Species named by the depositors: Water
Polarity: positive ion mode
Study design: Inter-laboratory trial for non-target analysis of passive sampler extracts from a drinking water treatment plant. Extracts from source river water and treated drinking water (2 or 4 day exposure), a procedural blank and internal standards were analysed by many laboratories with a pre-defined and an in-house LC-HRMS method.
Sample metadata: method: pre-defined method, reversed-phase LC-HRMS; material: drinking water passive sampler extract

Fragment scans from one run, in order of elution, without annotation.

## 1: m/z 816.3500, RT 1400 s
# MZ,height
133.0822,50
459.2882,33
649.4351,90
650.4228,46
672.5254,43
677.4965,83
693.4474,100
694.4644,41
695.4599,38
721.4951,36

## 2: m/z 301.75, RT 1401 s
# MZ,height
55.0525,8
57.0684,11
91.0488,6
91.0514,7
91.0555,7
135.0408,54
135.0490,13
161.0928,88
161.0964,100
177.0528,10

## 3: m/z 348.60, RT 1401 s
# MZ,height
57.0684,25
73.0452,24
89.0585,42
210.1072,78
210.1113,61
326.9594,24
326.9645,30
327.0635,25
327.0711,65
327.0787,100

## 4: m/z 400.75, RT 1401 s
# MZ,height
89.0585,12
133.0839,12
164.9157,14
283.2618,24
311.2920,23
327.0762,100
328.0798,17
369.1284,26
388.3989,22
399.1739,12

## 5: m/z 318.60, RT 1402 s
# MZ,height
57.0684,21
135.0441,56
161.0946,100
311.1607,32
312.3306,99
312.3405,70
312.3530,80
312.3629,85
313.3312,26
313.3735,25

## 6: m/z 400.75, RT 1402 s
# MZ,height
89.0559,25
283.2594,17
283.2641,21
311.2920,19
311.2969,26
327.0762,100
328.0772,19
369.1231,28
369.1312,25
388.3934,24

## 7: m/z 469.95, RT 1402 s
# MZ,height
89.0585,35
133.0871,26
164.9193,35
443.1950,26
443.3250,47
455.3138,100
456.3088,24
456.3208,27
459.1861,36
461.3003,24

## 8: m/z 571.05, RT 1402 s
# MZ,height
89.0585,28
133.0839,94
164.9175,21
177.1107,48
327.2006,26
371.2271,100
372.2258,20
415.2436,35
415.2550,36
547.2216,18

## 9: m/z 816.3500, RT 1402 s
# MZ,height
133.0823,52
459.2733,44
649.4246,54
649.4389,58
672.5366,53
677.4786,100
678.4838,38
693.4625,100
694.4647,48
695.4565,28

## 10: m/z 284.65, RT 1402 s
# MZ,height
55.0546,48
57.0695,100
69.0684,64
81.0684,43
83.0816,42
89.0586,65
201.0443,100
250.9678,59
266.9990,57
279.0907,59

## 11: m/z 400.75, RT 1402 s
# MZ,height
89.0586,22
91.0555,12
164.9175,19
283.2642,23
311.2970,22
327.0788,100
328.0849,20
369.1285,26
385.3038,11
388.3990,25

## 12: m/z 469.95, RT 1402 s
# MZ,height
133.0839,20
164.9193,28
443.1714,21
443.1862,20
443.2010,29
443.2128,31
443.3281,41
455.3138,100
456.3239,22
459.1802,28

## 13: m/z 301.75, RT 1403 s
# MZ,height
57.0674,14
57.0706,6
91.0501,6
95.0843,8
135.0409,55
135.0441,50
135.0490,16
161.0964,100
164.9175,5
177.0510,8

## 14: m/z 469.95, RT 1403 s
# MZ,height
89.0599,21
133.0855,22
164.9211,27
443.1803,20
443.2069,22
443.3340,32
455.3138,100
456.3179,29
457.3350,23
459.1711,36

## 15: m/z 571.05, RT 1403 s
# MZ,height
89.0572,41
89.0599,50
133.0855,100
164.9230,36
177.1071,36
177.1127,52
371.2190,45
371.2325,70
531.2553,49
531.3912,40

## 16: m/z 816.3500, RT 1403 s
# MZ,height
133.0839,49
177.1071,26
459.2734,34
649.4319,71
650.4304,32
672.5258,49
677.4933,62
678.4839,34
693.4626,100
694.4685,33

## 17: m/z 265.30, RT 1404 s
# MZ,height
55.0525,5
57.0695,18
71.0837,6
88.0743,12
102.0900,8
116.1048,6
256.2637,100
257.2647,15
257.2693,13
257.2737,8

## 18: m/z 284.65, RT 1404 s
# MZ,height
55.0536,62
57.0695,100
69.0683,66
89.0559,56
201.0403,75
201.0442,76
201.0502,65
250.9632,58
266.9989,56
279.0882,63

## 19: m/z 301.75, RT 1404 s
# MZ,height
57.0663,11
57.0684,16
135.0343,11
135.0376,28
135.0441,65
161.0928,98
161.0963,100
177.0509,10
203.1057,8
298.3081,6

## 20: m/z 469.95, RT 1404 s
# MZ,height
164.9157,35
443.1919,30
443.3338,42
455.3167,100
456.3147,31
457.3228,20
457.3348,22
459.1740,31
459.1860,40
461.2941,21

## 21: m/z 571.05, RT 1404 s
# MZ,height
89.0572,82
133.0838,100
177.1144,41
327.2030,27
371.2270,71
372.2311,12
415.2463,16
415.2521,23
415.2578,27
415.2635,10

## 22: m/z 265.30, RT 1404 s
# MZ,height
57.0684,23
57.0716,13
71.0837,6
74.0589,6
88.0743,14
102.0900,10
116.1048,6
256.2615,100
257.2625,10
257.2693,18

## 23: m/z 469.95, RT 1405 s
# MZ,height
133.0855,40
164.9175,46
184.8895,25
443.1831,37
443.2067,44
443.3397,44
448.2629,24
455.3196,100
456.3177,39
459.1800,36

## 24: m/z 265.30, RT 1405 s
# MZ,height
55.0526,5
57.0695,17
88.0743,16
102.0887,8
102.0929,9
158.1523,5
256.2639,100
256.2774,15
257.2626,12
257.2694,18

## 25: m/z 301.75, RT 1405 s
# MZ,height
57.0684,9
57.0706,6
91.0528,7
135.0425,50
161.0947,100
161.1053,14
164.9158,6
164.9194,7
177.0510,7
177.0529,7

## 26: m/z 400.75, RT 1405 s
# MZ,height
89.0586,30
283.2595,29
283.2642,26
283.2690,22
311.2946,30
327.0788,100
328.0773,26
369.1205,27
369.1286,34
388.3907,22

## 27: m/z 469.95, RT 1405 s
# MZ,height
133.0839,49
164.9194,48
443.1774,29
443.1922,25
443.2188,27
443.3281,40
444.3366,26
455.3139,100
456.3209,25
459.1832,41

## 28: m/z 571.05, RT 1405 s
# MZ,height
89.0572,39
89.0599,52
133.0839,100
177.1127,38
327.1956,23
327.2032,29
371.2299,52
371.2353,39
415.2552,29
415.2609,23

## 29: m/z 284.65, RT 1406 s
# MZ,height
55.0536,74
57.0684,100
69.0672,68
89.0599,71
95.0843,69
164.9158,62
201.0443,98
250.9611,55
267.0013,84
279.0907,62

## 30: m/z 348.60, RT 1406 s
# MZ,height
89.0586,40
133.0823,25
192.0995,27
210.1093,100
326.9595,35
326.9646,52
327.0737,49
327.0813,54
327.9604,27
328.0849,22
